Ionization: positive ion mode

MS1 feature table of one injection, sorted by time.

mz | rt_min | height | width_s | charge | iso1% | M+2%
171.998 | 11.33 | 1.5e1 | 6 | - | - | -
115.961 | 11.34 | 1.1e1 | 4 | - | - | -
147.967 | 11.34 | 1.0e1 | 4 | - | - | -
110.965 | 11.34 | 5.9e0 | 4 | - | - | -
110.017 | 11.35 | 6.5e1 | 5 | - | - | -
101.004 | 11.36 | 7.1e0 | 5 | - | - | -
130.003 | 11.37 | 1.0e1 | 5 | - | - | -
113.022 | 11.39 | 3.1e1 | 4 | - | - | -
236.944 | 11.39 | 1.2e1 | 5 | - | - | -
137.973 | 11.42 | 4.1e0 | 4 | - | - | -
112.523 | 11.42 | 2.6e1 | 4 | - | - | -
100.014 | 11.43 | 1.2e1 | 11 | - | - | -
114.968 | 11.43 | 7.1e0 | 5 | - | - | -
152.978 | 11.43 | 3.0e0 | 4 | - | - | -
101.509 | 11.44 | 1.2e1 | 5 | - | - | -
102.514 | 11.44 | 6.2e0 | 4 | - | - | -
303.936 | 11.44 | 6.1e0 | 3 | - | - | -
115.958 | 11.45 | 6.1e0 | 4 | - | - | -
153.951 | 11.45 | 5.1e0 | 7 | - | - | -
146.976 | 11.47 | 9.1e0 | 3 | - | - | -
199.998 | 11.47 | 9.1e0 | 5 | - | - | -
111.566 | 11.47 | 3.6e0 | 6 | - | - | -
129.035 | 11.48 | 9.1e0 | 5 | - | - | -
241.885 | 11.50 | 4.2e1 | 10 | - | - | -
112.966 | 11.50 | 8.5e0 | 5 | - | - | -
110.971 | 11.50 | 5.8e0 | 3 | - | - | -
184.991 | 11.51 | 8.7e1 | 5 | - | - | -
125.968 | 11.51 | 1.3e1 | 4 | - | - | -
130.969 | 11.52 | 4.4e1 | 14 | - | - | -
223.985 | 11.53 | 2.7e1 | 4 | - | - | -
129.045 | 11.53 | 6.5e0 | 6 | - | - | -
110.520 | 11.53 | 1.4e1 | 6 | - | - | -
171.154 | 11.53 | 4.1e0 | 3 | - | - | -
102.505 | 11.54 | 5.1e0 | 5 | - | - | -
141.966 | 11.55 | 8.5e1 | 5 | - | - | -
100.014 | 11.55 | 1.5e1 | 3 | - | - | -
522.318 | 11.55 | 1.0e1 | 5 | - | - | -
114.020 | 11.55 | 8.6e0 | 5 | - | - | -
126.968 | 11.56 | 7.1e0 | 5 | - | - | -
109.531 | 11.56 | 6.1e0 | 4 | - | - | -
113.963 | 11.57 | 3.3e1 | 6 | - | - | -
156.973 | 11.57 | 1.4e1 | 4 | - | - | -
520.345 | 11.58 | 5.9e1 | 6 | - | - | -
113.014 | 11.58 | 2.7e1 | 9 | - | - | -
112.517 | 11.59 | 3.5e1 | 10 | - | - | -
147.971 | 11.59 | 1.1e1 | 9 | - | - | -
119.056 | 11.59 | 5.1e0 | 7 | - | - | -
100.510 | 11.60 | 5.1e1 | 14 | - | - | -
143.962 | 11.60 | 5.1e1 | 6 | - | - | -
195.996 | 11.61 | 1.4e1 | 7 | - | - | -
249.928 | 11.61 | 5.1e0 | 6 | - | - | -
182.968 | 11.62 | 5.7e1 | 3 | - | - | -
101.072 | 11.64 | 1.8e1 | 8 | - | - | -
140.004 | 11.64 | 1.6e1 | 5 | - | - | -
128.944 | 11.64 | 1.4e1 | 4 | - | - | -
463.799 | 11.64 | 3.0e0 | 5 | - | - | -
130.005 | 11.66 | 9.1e0 | 4 | - | - | -
142.988 | 11.67 | 2.0e1 | 4 | - | - | -
115.971 | 11.67 | 1.4e1 | 3 | - | - | -
140.952 | 11.68 | 2.0e1 | 5 | - | - | -
172.975 | 11.70 | 1.8e1 | 4 | - | - | -
129.046 | 11.70 | 1.1e1 | 6 | - | - | -
137.973 | 11.71 | 9.9e0 | 6 | - | - | -
187.950 | 11.71 | 8.2e0 | 4 | - | - | -
124.971 | 11.71 | 6.6e0 | 9 | - | - | -
151.973 | 11.75 | 8.1e0 | 3 | - | - | -
111.976 | 11.77 | 1.1e1 | 4 | - | - | -
199.979 | 11.78 | 1.2e1 | 6 | - | - | -
101.068 | 11.79 | 2.1e1 | 3 | - | - | -
101.511 | 11.79 | 7.1e0 | 4 | - | - | -
111.436 | 11.79 | 4.1e0 | 4 | - | - | -
180.989 | 11.79 | 4.1e0 | 5 | - | - | -
146.980 | 11.80 | 8.7e0 | 8 | - | - | -
158.003 | 11.80 | 2.2e1 | 4 | - | - | -
100.010 | 11.80 | 2.0e1 | 4 | - | - | -
112.522 | 11.81 | 3.0e1 | 5 | - | - | -
110.018 | 11.82 | 7.1e1 | 4 | - | - | -
115.110 | 11.82 | 3.0e0 | 6 | - | - | -
127.964 | 11.83 | 4.1e0 | 6 | - | - | -
141.965 | 11.86 | 7.7e1 | 5 | - | - | -
112.515 | 11.86 | 2.6e1 | 3 | - | - | -
185.998 | 11.86 | 8.1e0 | 6 | - | - | -
172.986 | 11.88 | 1.9e1 | 5 | - | - | -
139.021 | 11.88 | 1.2e1 | 6 | - | - | -
145.952 | 11.90 | 2.2e1 | 11 | - | - | -
137.968 | 11.90 | 1.1e1 | 7 | - | - | -
167.993 | 11.90 | 4.2e0 | 6 | - | - | -
547.406 | 11.91 | 1.1e1 | 4 | - | - | -
112.967 | 11.91 | 9.1e0 | 3 | - | - | -
187.965 | 11.91 | 7.1e0 | 5 | - | - | -
101.047 | 11.91 | 1.1e1 | 7 | - | - | -
238.934 | 11.91 | 5.1e0 | 6 | - | - | -
111.523 | 11.92 | 4.9e1 | 13 | - | - | -
158.006 | 11.92 | 2.3e1 | 3 | - | - | -
303.885 | 11.92 | 1.2e1 | 5 | - | - | -
140.989 | 11.93 | 3.3e1 | 4 | - | - | -
130.003 | 11.93 | 7.1e0 | 6 | - | - | -
130.970 | 11.94 | 3.9e1 | 9 | - | - | -
113.966 | 11.94 | 3.8e1 | 4 | - | - | -
101.067 | 11.95 | 1.5e1 | 6 | - | - | -
143.962 | 11.96 | 5.1e1 | 17 | - | - | -
169.995 | 11.96 | 1.2e1 | 4 | - | - | -
1036.396 | 11.96 | 5.1e0 | 3 | - | - | -
139.989 | 11.97 | 4.3e1 | 5 | - | - | -
241.880 | 11.98 | 3.1e1 | 5 | - | - | -
113.960 | 11.99 | 2.9e1 | 5 | - | - | -
402.289 | 11.99 | 2.7e1 | 6 | - | - | -
119.022 | 11.99 | 4.1e0 | 4 | - | - | -
357.258 | 12.01 | 9.0e1 | 4 | - | - | -
126.967 | 12.01 | 1.4e1 | 3 | - | - | -
335.274 | 12.02 | 2.1e1 | 3 | - | - | -
201.000 | 12.02 | 1.3e1 | 7 | - | - | -
149.949 | 12.03 | 1.5e1 | 4 | - | - | -
100.019 | 12.03 | 1.2e1 | 5 | - | - | -
117.956 | 12.03 | 4.1e0 | 5 | - | - | -
111.520 | 12.04 | 5.2e1 | 7 | - | - | -
349.294 | 12.04 | 9.1e0 | 4 | - | - | -
239.877 | 12.05 | 3.0e0 | 4 | - | - | -
154.984 | 12.06 | 5.1e1 | 5 | - | - | -
165.985 | 12.06 | 3.7e1 | 7 | - | - | -
141.959 | 12.07 | 6.7e1 | 3 | - | - | -
100.509 | 12.07 | 4.8e1 | 26 | - | - | -
111.856 | 12.07 | 7.1e0 | 4 | - | - | -
236.954 | 12.07 | 7.1e0 | 5 | - | - | -
314.899 | 12.07 | 7.1e0 | 5 | - | - | -
114.014 | 12.08 | 8.7e0 | 4 | - | - | -
145.952 | 12.08 | 2.3e1 | 6 | - | - | -
445.315 | 12.09 | 5.7e1 | 6 | - | - | -
113.967 | 12.09 | 4.1e1 | 3 | - | - | -
241.886 | 12.10 | 3.6e1 | 6 | - | - | -
128.954 | 12.10 | 2.3e1 | 8 | - | - | -
295.923 | 12.10 | 5.8e0 | 5 | - | - | -
108.962 | 12.11 | 9.8e0 | 5 | - | - | -
223.991 | 12.12 | 6.1e1 | 4 | - | - | -
102.511 | 12.12 | 7.1e0 | 3 | - | - | -
371.261 | 12.13 | 3.1e1 | 4 | - | - | -
195.996 | 12.13 | 2.6e1 | 5 | - | - | -
109.017 | 12.13 | 4.1e0 | 4 | - | - | -
130.969 | 12.14 | 3.7e1 | 4 | - | - | -
101.062 | 12.14 | 1.8e1 | 4 | - | - | -
143.961 | 12.15 | 5.1e1 | 5 | - | - | -
153.961 | 12.16 | 2.2e1 | 4 | - | - | -
126.973 | 12.16 | 2.2e1 | 3 | - | - | -
110.518 | 12.16 | 1.2e1 | 3 | - | - | -
577.392 | 12.16 | 6.1e0 | 3 | - | - | -
137.974 | 12.17 | 1.9e1 | 3 | - | - | -
102.510 | 12.18 | 1.2e1 | 7 | - | - | -
130.009 | 12.18 | 7.3e0 | 4 | - | - | -
110.020 | 12.19 | 7.4e1 | 32 | - | - | -
358.264 | 12.19 | 2.6e1 | 3 | - | - | -
100.013 | 12.19 | 1.2e1 | 6 | - | - | -
149.970 | 12.22 | 1.5e1 | 5 | - | - | -
110.520 | 12.22 | 9.1e0 | 4 | - | - | -
109.519 | 12.22 | 4.1e0 | 3 | - | - | -
113.966 | 12.24 | 3.5e1 | 7 | - | - | -
112.519 | 12.24 | 3.6e1 | 13 | - | - | -
100.009 | 12.24 | 1.4e1 | 8 | - | - | -
193.001 | 12.24 | 1.2e1 | 7 | - | - | -
109.971 | 12.24 | 4.1e0 | 4 | - | - | -
143.965 | 12.25 | 5.2e1 | 10 | - | - | -
140.988 | 12.25 | 4.2e1 | 8 | - | - | -
195.998 | 12.25 | 3.2e1 | 5 | - | - | -
139.016 | 12.25 | 1.2e1 | 4 | - | - | -
110.512 | 12.26 | 1.5e1 | 3 | - | - | -
159.975 | 12.26 | 1.3e1 | 3 | - | - | -
113.515 | 12.26 | 8.1e0 | 6 | - | - | -
496.346 | 12.27 | 5.3e1 | 4 | - | - | -
145.956 | 12.27 | 2.1e1 | 7 | - | - | -
171.990 | 12.29 | 1.1e1 | 3 | - | - | -
108.958 | 12.29 | 1.1e1 | 5 | - | - | -
141.958 | 12.30 | 7.0e1 | 5 | - | - | -
130.959 | 12.30 | 2.0e1 | 3 | - | - | -
128.957 | 12.31 | 2.7e1 | 6 | - | - | -
156.975 | 12.32 | 8.1e0 | 5 | - | - | -
142.986 | 12.34 | 1.6e1 | 4 | - | - | -
147.957 | 12.34 | 1.0e1 | 4 | - | - | -
101.009 | 12.34 | 8.8e0 | 4 | - | - | -
100.509 | 12.35 | 4.3e1 | 12 | - | - | -
284.915 | 12.35 | 1.6e1 | 6 | - | - | -
117.964 | 12.35 | 8.1e0 | 3 | - | - | -
174.965 | 12.35 | 8.1e0 | 4 | - | - | -
119.016 | 12.35 | 7.1e0 | 3 | - | - | -
103.955 | 12.35 | 4.1e0 | 3 | - | - | -
230.955 | 12.37 | 4.1e0 | 3 | - | - | -
139.992 | 12.38 | 5.1e1 | 15 | - | - | -
270.894 | 12.39 | 6.3e0 | 5 | - | - | -
130.967 | 12.40 | 2.1e1 | 7 | - | - | -
156.960 | 12.40 | 7.7e0 | 5 | - | - | -
161.011 | 12.40 | 4.1e0 | 5 | - | - | -
110.520 | 12.41 | 1.4e1 | 5 | - | - | -
258.887 | 12.41 | 1.3e1 | 9 | - | - | -
137.967 | 12.41 | 1.2e1 | 8 | - | - | -
112.958 | 12.41 | 7.1e0 | 4 | - | - | -
108.021 | 12.41 | 1.5e1 | 6 | - | - | -
254.896 | 12.41 | 7.7e0 | 3 | - | - | -
204.960 | 12.41 | 5.1e0 | 4 | - | - | -
102.507 | 12.42 | 1.4e1 | 4 | - | - | -
143.964 | 12.43 | 5.2e1 | 3 | - | - | -
100.011 | 12.43 | 1.4e1 | 3 | - | - | -
146.965 | 12.43 | 4.1e0 | 3 | - | - | -
182.975 | 12.44 | 9.0e1 | 4 | - | - | -
223.993 | 12.44 | 7.5e1 | 7 | - | - | -
144.981 | 12.44 | 1.5e1 | 5 | - | - | -
113.017 | 12.46 | 3.6e1 | 7 | - | - | -
286.900 | 12.46 | 8.3e0 | 4 | - | - | -
171.992 | 12.46 | 7.1e0 | 2 | - | - | -
126.967 | 12.46 | 1.5e1 | 7 | - | - | -
147.956 | 12.46 | 6.4e0 | 5 | - | - | -
129.037 | 12.47 | 6.2e0 | 6 | - | - | -
153.975 | 12.48 | 2.6e1 | 5 | - | - | -
158.013 | 12.48 | 1.5e1 | 5 | - | - | -
156.994 | 12.48 | 1.4e1 | 3 | - | - | -
282.905 | 12.49 | 1.5e1 | 5 | - | - | -
128.950 | 12.50 | 1.7e1 | 5 | - | - | -
224.988 | 12.50 | 1.3e1 | 6 | - | - | -
155.960 | 12.50 | 8.4e0 | 4 | - | - | -
624.633 | 12.50 | 7.1e0 | 3 | - | - | -
610.621 | 12.50 | 5.2e0 | 4 | - | - | -
112.519 | 12.51 | 3.8e1 | 14 | - | - | -
273.897 | 12.51 | 7.1e0 | 4 | - | - | -
154.972 | 12.52 | 5.7e1 | 9 | - | - | -
101.063 | 12.52 | 1.9e1 | 3 | - | - | -
113.965 | 12.54 | 4.2e1 | 5 | - | - | -
302.133 | 12.54 | 5.1e0 | 5 | - | - | -
241.885 | 12.55 | 3.1e1 | 4 | - | - | -
165.976 | 12.57 | 2.8e1 | 5 | - | - | -
128.952 | 12.57 | 1.5e1 | 6 | - | - | -
129.059 | 12.58 | 8.1e0 | 4 | - | - | -
158.001 | 12.59 | 1.9e1 | 7 | - | - | -
108.532 | 12.60 | 5.1e0 | 7 | - | - | -
151.978 | 12.62 | 1.4e1 | 5 | - | - | -
142.960 | 12.62 | 9.1e0 | 5 | - | - | -
109.522 | 12.63 | 7.1e0 | 5 | - | - | -
112.517 | 12.64 | 3.2e1 | 5 | - | - | -
186.005 | 12.64 | 1.2e1 | 3 | - | - | -
256.904 | 12.64 | 1.0e1 | 6 | - | - | -
113.966 | 12.65 | 2.8e1 | 5 | - | - | -
110.516 | 12.67 | 1.5e1 | 11 | - | - | -
100.513 | 12.68 | 5.1e1 | 4 | - | - | -
125.965 | 12.68 | 1.5e1 | 6 | - | - | -
114.016 | 12.68 | 1.0e1 | 6 | - | - | -
113.018 | 12.68 | 3.8e1 | 6 | - | - | -
299.893 | 12.68 | 1.0e1 | 3 | - | - | -
111.522 | 12.69 | 6.4e1 | 32 | - | - | -
241.887 | 12.70 | 3.3e1 | 4 | - | - | -
171.999 | 12.70 | 9.1e0 | 4 | - | - | -
190.979 | 12.70 | 9.0e0 | 5 | - | - | -
130.968 | 12.72 | 2.2e1 | 13 | - | - | -
145.974 | 12.72 | 1.3e1 | 4 | - | - | -
129.031 | 12.73 | 6.1e0 | 4 | - | - | -
155.987 | 12.74 | 1.4e1 | 3 | - | - | -
143.961 | 12.76 | 6.4e1 | 7 | - | - | -
576.552 | 12.77 | 5.1e0 | 5 | - | - | -
139.988 | 12.78 | 4.7e1 | 5 | - | - | -
101.077 | 12.78 | 2.4e1 | 4 | - | - | -
115.969 | 12.80 | 2.0e1 | 6 | - | - | -
113.966 | 12.82 | 4.0e1 | 5 | - | - | -
256.908 | 12.82 | 1.0e1 | 3 | - | - | -
111.521 | 12.83 | 6.3e1 | 12 | - | - | -
174.952 | 12.84 | 6.1e0 | 5 | - | - | -
129.038 | 12.84 | 5.1e0 | 7 | - | - | -
141.959 | 12.84 | 6.8e1 | 4 | - | - | -
140.963 | 12.86 | 3.5e1 | 4 | - | - | -
158.963 | 12.87 | 8.3e1 | 5 | - | - | -
113.016 | 12.87 | 4.4e1 | 13 | - | - | -
142.988 | 12.87 | 2.6e1 | 4 | - | - | -
385.295 | 12.88 | 4.2e1 | 9 | - | - | -
112.518 | 12.88 | 3.4e1 | 11 | - | - | -
286.901 | 12.90 | 1.6e1 | 4 | - | - | -
151.971 | 12.90 | 1.4e1 | 2 | - | - | -
124.976 | 12.90 | 6.1e0 | 6 | - | - | -
178.997 | 12.90 | 1.8e1 | 4 | - | - | -
154.968 | 12.91 | 6.1e1 | 7 | - | - | -
153.962 | 12.92 | 1.5e1 | 6 | - | - | -
101.018 | 12.93 | 5.1e0 | 3 | - | - | -
241.894 | 12.94 | 2.9e1 | 7 | - | - | -
183.951 | 12.94 | 1.2e1 | 4 | - | - | -
137.973 | 12.95 | 1.3e1 | 4 | - | - | -
140.994 | 12.95 | 4.4e1 | 3 | - | - | -
100.015 | 12.95 | 1.4e1 | 3 | - | - | -
126.971 | 12.97 | 1.8e1 | 4 | - | - | -
465.249 | 12.97 | 8.7e0 | 6 | - | - | -
143.961 | 12.98 | 5.3e1 | 3 | - | - | -
313.888 | 12.98 | 1.5e1 | 5 | - | - | -
155.976 | 12.99 | 1.5e1 | 3 | - | - | -
301.135 | 12.99 | 7.1e0 | 6 | - | - | -
113.019 | 13.01 | 4.1e1 | 5 | - | - | -
282.917 | 13.01 | 1.5e1 | 3 | - | - | -
101.501 | 13.01 | 1.0e1 | 6 | - | - | -
241.890 | 13.01 | 3.3e1 | 4 | - | - | -
112.513 | 13.05 | 3.5e1 | 3 | - | - | -
115.971 | 13.06 | 1.7e1 | 3 | - | - | -
143.959 | 13.06 | 5.3e1 | 5 | - | - | -
610.643 | 13.06 | 5.1e0 | 3 | - | - | -
185.989 | 13.07 | 1.5e1 | 5 | - | - | -
166.951 | 13.07 | 8.1e0 | 3 | - | - | -
100.509 | 13.08 | 5.7e1 | 22 | - | - | -
224.980 | 13.09 | 1.6e1 | 7 | - | - | -
518.458 | 13.09 | 5.1e0 | 4 | - | - | -
101.072 | 13.11 | 3.6e1 | 5 | - | - | -
299.914 | 13.12 | 6.1e0 | 5 | - | - | -
128.950 | 13.12 | 1.0e1 | 6 | - | - | -
873.517 | 13.12 | 8.2e0 | 4 | - | - | -
142.993 | 13.14 | 1.9e1 | 3 | - | - | -
113.017 | 13.15 | 3.8e1 | 8 | - | - | -
117.960 | 13.15 | 1.1e1 | 4 | - | - | -
895.518 | 13.15 | 1.1e1 | 5 | - | - | -
110.519 | 13.16 | 9.7e0 | 3 | - | - | -
139.992 | 13.17 | 5.4e1 | 4 | - | - | -
113.970 | 13.17 | 2.8e1 | 5 | - | - | -
101.014 | 13.18 | 1.3e1 | 4 | - | - | -
575.395 | 13.18 | 9.5e0 | 3 | - | - | -
101.516 | 13.19 | 8.1e0 | 4 | - | - | -
124.962 | 13.20 | 1.3e1 | 8 | - | - | -
520.439 | 13.20 | 7.3e0 | 4 | - | - | -
102.504 | 13.20 | 7.1e0 | 6 | - | - | -
130.984 | 13.20 | 5.7e0 | 5 | - | - | -
300.909 | 13.21 | 6.1e0 | 5 | - | - | -
195.989 | 13.23 | 2.7e1 | 4 | - | - | -
125.987 | 13.23 | 1.2e1 | 2 | - | - | -
158.962 | 13.24 | 6.6e1 | 3 | - | - | -
186.977 | 13.26 | 8.0e1 | 6 | - | - | -
243.879 | 13.26 | 1.8e1 | 4 | - | - | -
158.000 | 13.27 | 8.1e0 | 5 | - | - | -
101.070 | 13.28 | 2.7e1 | 7 | - | - | -
112.519 | 13.29 | 4.7e1 | 15 | - | - | -
427.385 | 13.30 | 8.1e0 | 4 | - | - | -
111.522 | 13.31 | 8.0e1 | 25 | - | - | -
145.005 | 13.31 | 1.1e1 | 5 | - | - | -
102.031 | 13.31 | 8.7e0 | 6 | - | - | -
354.952 | 13.31 | 8.6e0 | 4 | - | - | -
236.934 | 13.31 | 7.1e0 | 5 | - | - | -
566.566 | 13.32 | 9.1e0 | 4 | - | - | -
113.967 | 13.33 | 2.4e1 | 11 | - | - | -
130.973 | 13.33 | 1.5e1 | 3 | - | - | -
172.979 | 13.33 | 1.3e1 | 3 | - | - | -
128.954 | 13.33 | 1.1e1 | 3 | - | - | -
385.298 | 13.34 | 9.3e0 | 5 | - | - | -
137.973 | 13.35 | 1.6e1 | 5 | - | - | -
224.988 | 13.35 | 1.4e1 | 5 | - | - | -
158.966 | 13.36 | 5.8e1 | 8 | 1 | 16 | -
110.524 | 13.36 | 1.0e1 | 6 | - | - | -
190.982 | 13.37 | 6.1e0 | 3 | - | - | -
111.519 | 13.39 | 6.9e1 | 7 | - | - | -
101.071 | 13.39 | 3.3e1 | 6 | - | - | -
156.980 | 13.39 | 1.9e1 | 6 | - | - | -
166.991 | 13.39 | 1.4e1 | 4 | - | - | -
241.888 | 13.39 | 3.8e1 | 5 | - | - | -
139.988 | 13.40 | 6.5e1 | 8 | - | - | -
186.977 | 13.43 | 7.5e1 | 4 | - | - | -
179.009 | 13.45 | 1.1e1 | 4 | - | - | -
157.006 | 13.45 | 7.4e0 | 3 | - | - | -
113.018 | 13.45 | 5.2e1 | 36 | - | - | -
108.023 | 13.45 | 1.7e1 | 7 | - | - | -
157.992 | 13.45 | 8.1e0 | 3 | - | - | -
111.523 | 13.46 | 8.3e1 | 6 | - | - | -
110.019 | 13.46 | 7.3e1 | 33 | - | - | -
119.018 | 13.46 | 7.1e0 | 4 | - | - | -
165.993 | 13.48 | 2.8e1 | 4 | - | - | -
153.950 | 13.48 | 1.0e1 | 7 | - | - | -
101.014 | 13.48 | 8.1e0 | 2 | - | - | -
138.969 | 13.48 | 7.1e0 | 6 | - | - | -
143.963 | 13.50 | 7.2e1 | 9 | - | - | -
101.071 | 13.50 | 3.3e1 | 7 | - | - | -
140.953 | 13.50 | 2.4e1 | 7 | - | - | -
550.503 | 13.50 | 1.3e1 | 5 | - | - | -
110.516 | 13.50 | 5.9e0 | 4 | - | - | -
179.995 | 13.50 | 5.1e0 | 6 | - | - | -
564.518 | 13.52 | 1.3e1 | 6 | - | - | -
580.554 | 13.52 | 9.1e0 | 5 | - | - | -
158.966 | 13.53 | 5.4e1 | 6 | - | - | -
143.967 | 13.54 | 6.7e1 | 7 | - | - | -
575.511 | 13.54 | 8.1e0 | 3 | - | - | -
144.985 | 13.55 | 2.7e1 | 5 | - | - | -
128.956 | 13.55 | 9.1e0 | 5 | - | - | -
109.517 | 13.55 | 9.1e0 | 7 | - | - | -
140.994 | 13.56 | 5.8e1 | 7 | - | - | -
478.452 | 13.56 | 6.1e0 | 4 | - | - | -
111.523 | 13.57 | 7.3e1 | 5 | - | - | -
662.678 | 13.57 | 5.2e0 | 5 | - | - | -
536.492 | 13.58 | 1.2e1 | 4 | - | - | -
289.911 | 13.59 | 1.0e1 | 4 | - | - | -
101.502 | 13.59 | 9.4e0 | 4 | - | - | -
498.492 | 13.59 | 7.1e0 | 3 | - | - | -
126.972 | 13.60 | 1.3e1 | 12 | - | - | -
155.956 | 13.60 | 8.1e0 | 5 | - | - | -
574.524 | 13.61 | 9.1e0 | 6 | - | - | -
188.986 | 13.62 | 1.3e1 | 4 | - | - | -
101.506 | 13.62 | 1.2e1 | 6 | - | - | -
115.958 | 13.62 | 1.2e1 | 5 | - | - | -
180.984 | 13.62 | 8.1e0 | 6 | - | - | -
131.537 | 13.62 | 6.1e0 | 3 | - | - | -
100.510 | 13.63 | 7.5e1 | 52 | - | - | -
111.520 | 13.63 | 7.1e1 | 5 | - | - | -
110.017 | 13.63 | 6.8e1 | 5 | - | - | -
100.013 | 13.63 | 2.1e1 | 3 | - | - | -
538.598 | 13.63 | 9.6e0 | 5 | - | - | -
241.870 | 13.64 | 2.0e1 | 3 | - | - | -
291.883 | 13.64 | 8.7e0 | 6 | - | - | -
186.982 | 13.65 | 8.7e1 | 7 | - | - | -
